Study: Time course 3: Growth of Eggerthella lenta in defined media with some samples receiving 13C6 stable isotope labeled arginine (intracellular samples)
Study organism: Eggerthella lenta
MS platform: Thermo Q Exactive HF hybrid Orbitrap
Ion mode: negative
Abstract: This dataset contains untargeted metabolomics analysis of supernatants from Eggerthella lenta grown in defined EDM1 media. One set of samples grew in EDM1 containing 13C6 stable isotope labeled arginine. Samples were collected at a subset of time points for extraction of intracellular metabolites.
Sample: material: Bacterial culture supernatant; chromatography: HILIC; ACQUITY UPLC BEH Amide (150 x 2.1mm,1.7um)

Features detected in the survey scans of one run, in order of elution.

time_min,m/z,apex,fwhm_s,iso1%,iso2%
2.11,241.966,7.3e4,9,-,-
2.11,165.929,1.3e4,13,-,-
2.11,220.873,9.6e3,8,-,-
2.11,130.059,9.2e3,10,-,-
2.11,162.940,9.1e3,5,-,-
2.11,288.913,8.4e3,38,-,-
2.11,201.933,8.1e3,10,-,-
2.11,196.853,7.7e3,9,-,-
2.11,225.062,7.2e3,6,-,-
2.12,214.937,4.5e4,14,-,-
2.12,218.882,1.3e4,27,-,-
2.12,216.934,1.2e4,9,-,-
2.12,257.857,1.0e4,11,-,-
2.12,187.936,9.3e3,11,-,-
2.13,146.971,3.1e4,17,-,-
2.13,104.928,2.8e4,14,-,-
2.13,212.131,2.6e4,24,-,-
2.13,241.834,2.6e4,8,-,-
2.13,214.892,2.5e4,18,-,-
2.13,114.990,1.3e4,9,-,-
2.13,355.821,1.1e4,6,-,-
2.13,305.861,9.7e3,11,-,-
2.14,187.908,1.7e4,42,-,-
2.14,277.877,1.3e4,24,-,-
2.14,83.025,1.2e4,40,-,-
2.14,347.872,1.2e4,79,-,-
2.14,112.004,9.9e3,15,-,-
2.14,208.044,9.4e3,9,-,-
2.14,119.908,9.1e3,7,-,-
2.16,101.952,1.2e4,3,-,-
2.16,294.831,9.8e3,81,-,-
2.16,143.035,9.8e3,3,-,-
2.16,230.902,7.4e3,3,-,-
2.17,91.000,1.7e4,12,-,-
2.18,351.854,1.2e4,6,-,-
2.18,421.837,1.0e4,15,-,-
2.19,165.023,3.9e4,53,-,-
2.19,161.057,7.6e3,6,-,-
2.19,190.914,7.3e3,5,-,-
2.21,171.012,5.5e4,9,-,-
2.21,149.913,2.0e4,29,-,-
2.21,118.005,1.1e4,38,-,-
2.21,223.912,1.1e4,6,-,-
2.21,101.952,1.1e4,20,-,-
2.21,206.155,1.0e4,3,-,-
2.21,236.901,1.0e4,6,-,-
2.21,271.921,9.1e3,18,-,-
2.21,128.062,9.0e3,38,-,-
2.21,119.017,8.7e3,16,-,-
2.21,113.024,8.5e3,17,-,-
2.21,132.896,6.9e3,5,-,-
2.22,112.988,2.6e4,5,-,-
2.22,190.883,2.3e4,8,-,-
2.22,214.825,2.2e4,8,-,-
2.22,231.871,2.0e4,9,-,-
2.22,212.021,1.9e4,7,-,-
2.22,155.897,1.8e4,7,-,-
2.22,146.908,1.6e4,7,-,-
2.22,128.878,1.4e4,24,-,-
2.22,146.945,1.4e4,12,-,-
2.22,187.816,1.3e4,8,-,-
2.22,425.814,9.5e3,4,-,-
2.22,136.894,8.7e3,6,-,-
2.22,135.971,7.8e3,6,-,-
2.22,100.004,7.2e3,7,-,-
2.23,417.855,1.3e4,56,-,-
2.23,326.847,7.7e3,6,-,-
2.24,113.009,1.7e4,7,-,-
2.25,190.918,1.9e4,15,-,-
2.25,484.791,1.6e4,26,-,-
2.25,352.853,1.1e4,8,-,-
2.25,121.004,1.1e4,23,-,-
2.25,469.782,1.0e4,4,-,-
2.25,91.009,8.5e3,3,-,-
2.25,257.914,7.1e3,8,-,-
2.27,214.822,3.0e4,17,-,-
2.27,326.830,2.1e4,19,-,-
2.27,187.814,1.6e4,60,-,-
2.27,330.807,1.4e4,29,-,-
2.27,321.904,1.1e4,36,-,-
2.27,189.809,1.1e4,24,-,-
2.27,216.818,9.5e3,38,-,-
2.27,279.857,9.3e3,9,-,-
2.27,100.905,8.9e3,13,-,-
2.27,114.990,8.4e3,10,-,-
2.27,355.821,8.3e3,5,-,-
2.27,116.012,7.7e3,17,-,-
2.27,115.004,7.3e3,9,-,-
2.28,90.988,4.9e4,10,-,-
2.28,112.963,2.5e4,19,-,-
2.28,231.865,1.8e4,42,-,-
2.28,150.916,1.3e4,15,-,-
2.28,143.952,1.2e4,16,-,-
2.28,91.030,1.0e4,17,-,-
2.28,101.941,9.4e3,6,-,-
2.28,150.934,9.3e3,12,-,-
2.28,242.176,8.9e3,7,-,-
2.28,171.066,7.6e3,7,-,-
2.28,165.075,7.5e3,12,-,-
2.29,238.858,1.3e4,34,-,-
